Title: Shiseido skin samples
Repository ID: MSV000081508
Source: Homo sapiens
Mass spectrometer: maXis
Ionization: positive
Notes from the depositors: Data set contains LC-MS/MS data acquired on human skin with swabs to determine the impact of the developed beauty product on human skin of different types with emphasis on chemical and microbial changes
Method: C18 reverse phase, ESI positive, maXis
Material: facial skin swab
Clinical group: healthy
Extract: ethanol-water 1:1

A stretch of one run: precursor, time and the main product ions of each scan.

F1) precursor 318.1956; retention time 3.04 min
Mass Int.
89.062 951
133.084 999
175.095 280
177.112 796
221.140 176
240.936 213
283.177 198
288.094 179
307.899 187
307.927 175

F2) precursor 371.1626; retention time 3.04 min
Mass Int.
189.041 200
207.050 137
233.069 241
251.082 124
277.095 381
326.147 135
337.168 171
348.159 999
348.662 240
350.156 112

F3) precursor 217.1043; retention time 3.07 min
Mass Int.
115.996 39
174.978 26
176.989 40
183.031 39
191.059 66
192.984 31
193.059 21
198.956 69
209.069 53
217.105 999

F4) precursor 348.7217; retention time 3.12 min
Mass Int.
89.058 768
124.077 517
133.083 517
147.082 572
178.113 547
241.074 658
272.877 999
316.953 547
328.884 552
347.205 828

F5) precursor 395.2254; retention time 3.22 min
Mass Int.
89.060 847
133.086 999
166.090 222
177.112 390
188.104 299
210.119 89
221.137 112
232.129 129
283.173 167
395.225 150

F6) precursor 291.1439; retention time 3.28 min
Mass Int.
174.071 115
189.043 113
196.085 102
207.056 174
233.070 97
240.113 136
249.116 127
259.899 107
277.100 182
291.145 999

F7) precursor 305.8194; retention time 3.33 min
Mass Int.
152.098 493
174.120 631
189.092 774
196.137 624
207.107 734
218.155 528
233.130 596
251.145 999
262.194 465
277.163 481

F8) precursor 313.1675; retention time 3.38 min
Mass Int.
102.092 476
133.125 999
187.133 402
214.178 453
258.975 569
276.979 948
277.162 555
294.991 865
300.116 398
313.170 546

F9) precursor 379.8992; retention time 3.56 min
Mass Int.
89.060 344
102.069 155
133.086 999
134.090 67
177.113 499
199.123 78
221.135 73
265.162 84
283.172 306
327.195 91

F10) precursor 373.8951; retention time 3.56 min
Mass Int.
89.061 999
102.068 137
107.071 163
133.087 775
177.112 693
265.162 102
283.169 197
328.169 98
350.191 98
372.228 102

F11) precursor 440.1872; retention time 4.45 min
Mass Int.
103.075 767
117.091 251
133.086 325
186.998 280
189.007 366
265.163 222
367.017 427
431.172 249
434.513 220
440.185 999

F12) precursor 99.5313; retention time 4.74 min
Mass Int.
79.018 263
82.013 65
88.024 999
96.008 110
97.027 405

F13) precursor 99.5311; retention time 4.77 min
Mass Int.
79.018 572
81.028 80
87.003 161
88.024 999
96.007 180
97.028 537

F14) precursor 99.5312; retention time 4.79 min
Mass Int.
79.019 469
80.019 167
88.022 999
95.036 91
97.026 383

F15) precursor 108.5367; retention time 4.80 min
Mass Int.
98.514 317
99.013 210
99.531 999

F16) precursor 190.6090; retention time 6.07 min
Mass Int.
111.083 736
112.028 463
121.101 407
131.000 438
135.115 803
149.011 999
149.032 389
167.021 565
179.103 339
188.103 679

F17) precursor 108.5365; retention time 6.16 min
Mass Int.
90.950 303
99.533 999
100.297 65
100.471 38

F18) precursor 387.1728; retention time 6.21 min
Mass Int.
136.919 137
172.941 121
190.953 162
289.213 102
333.137 150
351.146 122
369.163 999
370.164 167
385.219 109
387.171 643

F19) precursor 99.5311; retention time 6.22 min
Mass Int.
83.017 232
83.860 198
88.022 822
90.525 999
90.596 28
95.169 279
97.028 759
97.659 179
99.532 942

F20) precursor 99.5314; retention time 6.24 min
Mass Int.
74.973 90
79.018 423
82.020 132
88.023 999
91.967 21
97.011 58
97.028 379

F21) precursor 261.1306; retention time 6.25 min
Mass Int.
74.912 18
99.081 19
183.174 18
207.105 22
239.131 34
247.793 15
249.170 14
253.037 15
257.147 47
261.132 999

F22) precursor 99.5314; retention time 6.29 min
Mass Int.
79.018 215
88.022 999
91.026 344
92.119 136
97.030 571

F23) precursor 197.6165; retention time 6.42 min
Mass Int.
93.017 311
107.084 679
109.100 346
131.005 355
149.015 770
150.016 284
167.023 999
176.093 262
185.034 335
189.119 262

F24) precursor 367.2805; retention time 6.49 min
Mass Int.
195.075 48
232.088 51
301.882 59
304.179 60
315.182 61
322.307 50
324.325 999
343.143 50
365.233 58
367.279 453

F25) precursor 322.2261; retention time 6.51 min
Mass Int.
112.029 143
131.001 110
211.204 93
217.124 118
223.047 255
285.177 257
285.240 116
303.186 761
304.191 186
322.228 999

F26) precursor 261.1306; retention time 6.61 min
Mass Int.
112.991 22
132.043 52
135.113 22
145.014 23
154.056 113
162.139 23
193.042 56
243.219 26
259.158 61
261.131 999

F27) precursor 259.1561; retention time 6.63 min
Mass Int.
154.056 962
181.042 78
183.030 67
203.918 71
211.050 60
219.054 132
220.056 116
229.047 60
251.092 63
259.155 999

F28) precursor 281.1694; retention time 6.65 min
Mass Int.
132.043 105
151.146 97
163.026 155
176.068 112
217.884 104
236.090 103
255.232 349
263.083 289
277.107 100
281.168 999

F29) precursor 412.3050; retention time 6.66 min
Mass Int.
263.080 149
285.126 155
293.177 609
311.189 999
312.197 223
329.197 688
330.202 323
360.209 129
367.210 783
385.222 330

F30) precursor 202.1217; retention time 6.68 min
Mass Int.
99.079 222
112.087 246
131.009 228
149.015 720
167.023 836
168.028 314
169.018 225
169.163 560
184.992 323
193.116 999

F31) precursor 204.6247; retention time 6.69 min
Mass Int.
95.083 470
119.002 356
121.104 307
131.001 880
149.012 912
167.022 999
185.034 274
193.113 489
193.136 257
202.122 302

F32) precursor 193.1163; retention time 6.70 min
Mass Int.
83.084 150
95.102 196
130.999 993
149.015 722
167.033 335
174.086 618
174.973 687
176.975 659
185.028 300
193.116 999

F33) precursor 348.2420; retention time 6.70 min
Mass Int.
97.104 390
112.029 436
223.047 459
226.096 332
301.253 322
308.916 296
311.190 999
312.193 508
329.200 879
348.237 882

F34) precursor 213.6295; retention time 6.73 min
Mass Int.
103.023 183
121.096 159
143.001 183
149.013 302
149.136 203
167.023 179
185.035 250
193.120 999
202.122 752
211.128 443

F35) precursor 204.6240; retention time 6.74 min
Mass Int.
95.085 550
121.102 359
131.001 999
132.008 171
135.116 261
149.011 605
167.024 501
192.107 187
193.115 864
202.126 699

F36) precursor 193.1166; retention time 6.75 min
Mass Int.
95.086 406
109.104 247
112.083 242
130.999 421
149.014 999
153.002 323
156.967 288
167.022 605
174.975 404
184.107 270

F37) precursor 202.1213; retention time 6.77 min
Mass Int.
107.087 294
121.101 147
122.994 264
131.002 163
137.146 176
149.011 331
169.156 256
177.104 246
184.107 150
193.116 999

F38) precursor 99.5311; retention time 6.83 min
Mass Int.
79.018 273
88.023 999
97.027 971

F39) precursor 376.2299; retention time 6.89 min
Mass Int.
219.054 45
235.100 52
257.116 109
258.117 77
263.083 87
283.264 231
308.193 74
323.711 48
337.117 48
376.231 999

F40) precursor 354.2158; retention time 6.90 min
Mass Int.
160.054 44
182.071 40
204.082 84
226.097 44
227.102 41
235.099 106
263.237 118
283.265 107
337.279 72
354.216 999

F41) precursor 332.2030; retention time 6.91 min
Mass Int.
117.089 58
160.063 55
191.081 66
204.087 73
213.090 302
219.050 114
237.065 67
251.081 76
283.260 90
332.203 999

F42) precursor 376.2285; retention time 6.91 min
Mass Int.
182.076 65
219.051 65
226.095 88
248.111 62
257.113 150
263.078 64
283.262 108
284.270 60
301.686 69
376.230 999

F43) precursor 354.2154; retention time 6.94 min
Mass Int.
160.057 44
182.069 189
204.087 144
232.881 47
235.101 176
237.064 52
238.064 48
283.263 392
301.185 88
354.215 999

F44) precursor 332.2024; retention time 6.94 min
Mass Int.
160.061 94
182.072 109
204.086 126
213.089 98
249.067 50
281.092 49
283.260 209
303.186 56
313.269 102
332.207 999

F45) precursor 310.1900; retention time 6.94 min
Mass Int.
171.118 63
191.073 87
205.089 148
255.230 181
277.093 91
283.262 78
284.263 87
288.177 62
294.099 54
310.190 999

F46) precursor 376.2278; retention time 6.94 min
Mass Int.
160.056 49
182.069 58
204.084 67
206.080 42
248.109 51
283.266 155
284.270 47
307.100 45
323.219 45
376.229 999

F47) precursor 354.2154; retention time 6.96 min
Mass Int.
121.097 68
160.057 87
167.064 66
184.072 63
235.105 208
237.065 72
263.240 93
283.263 146
301.685 114
354.219 999

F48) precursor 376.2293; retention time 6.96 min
Mass Int.
166.096 94
182.071 219
189.041 89
204.083 129
226.103 104
249.060 98
257.113 179
263.084 102
283.262 184
376.229 999

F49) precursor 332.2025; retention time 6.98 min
Mass Int.
83.084 97
160.057 264
180.131 98
182.071 98
213.090 145
221.238 101
249.059 176
283.260 148
293.091 183
332.202 999

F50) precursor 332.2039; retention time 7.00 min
Mass Int.
95.082 117
147.050 157
182.072 101
213.089 320
239.237 100
249.066 144
279.176 82
283.265 119
293.091 82
332.204 999

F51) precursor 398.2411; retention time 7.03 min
Mass Int.
149.024 999
149.052 108
167.032 106
204.083 165
224.071 88
233.117 132
240.100 172
268.096 246
270.121 173
283.262 111

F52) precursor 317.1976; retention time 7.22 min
Mass Int.
176.070 47
189.044 50
198.083 332
219.053 46
263.079 96
281.090 42
283.261 175
284.264 97
307.106 96
317.197 999

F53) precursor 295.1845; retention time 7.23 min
Mass Int.
154.055 39
176.070 297
189.044 48
207.056 24
219.059 36
237.059 24
263.082 94
273.173 21
283.263 102
295.184 999

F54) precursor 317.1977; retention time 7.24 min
Mass Int.
189.045 45
189.078 118
198.082 340
219.054 62
237.067 56
263.082 142
283.263 294
284.265 84
307.105 133
317.199 999

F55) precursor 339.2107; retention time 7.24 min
Mass Int.
167.065 60
189.077 58
211.091 76
219.053 58
220.096 194
263.081 60
283.263 182
284.262 48
307.108 62
339.210 999

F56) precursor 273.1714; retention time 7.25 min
Mass Int.
132.043 139
154.056 582
175.030 84
193.038 51
219.052 149
237.065 139
251.158 161
260.161 50
263.078 259
273.172 999

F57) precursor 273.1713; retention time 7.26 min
Mass Int.
132.044 72
141.049 53
154.057 995
155.058 39
175.027 42
219.055 86
237.065 102
251.158 69
263.079 241
273.171 999

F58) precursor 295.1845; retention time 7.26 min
Mass Int.
154.056 33
175.025 27
176.070 315
219.055 68
237.065 36
263.079 107
281.090 27
283.261 112
284.264 27
295.184 999

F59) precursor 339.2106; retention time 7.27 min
Mass Int.
167.065 37
189.043 38
189.077 43
207.054 38
211.088 47
220.095 146
263.078 59
283.265 147
307.104 86
339.211 999

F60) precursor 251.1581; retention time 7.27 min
Mass Int.
132.046 999
141.049 224
150.058 107
157.018 103
175.026 247
205.035 104
215.090 107
219.050 415
237.063 190
251.157 709
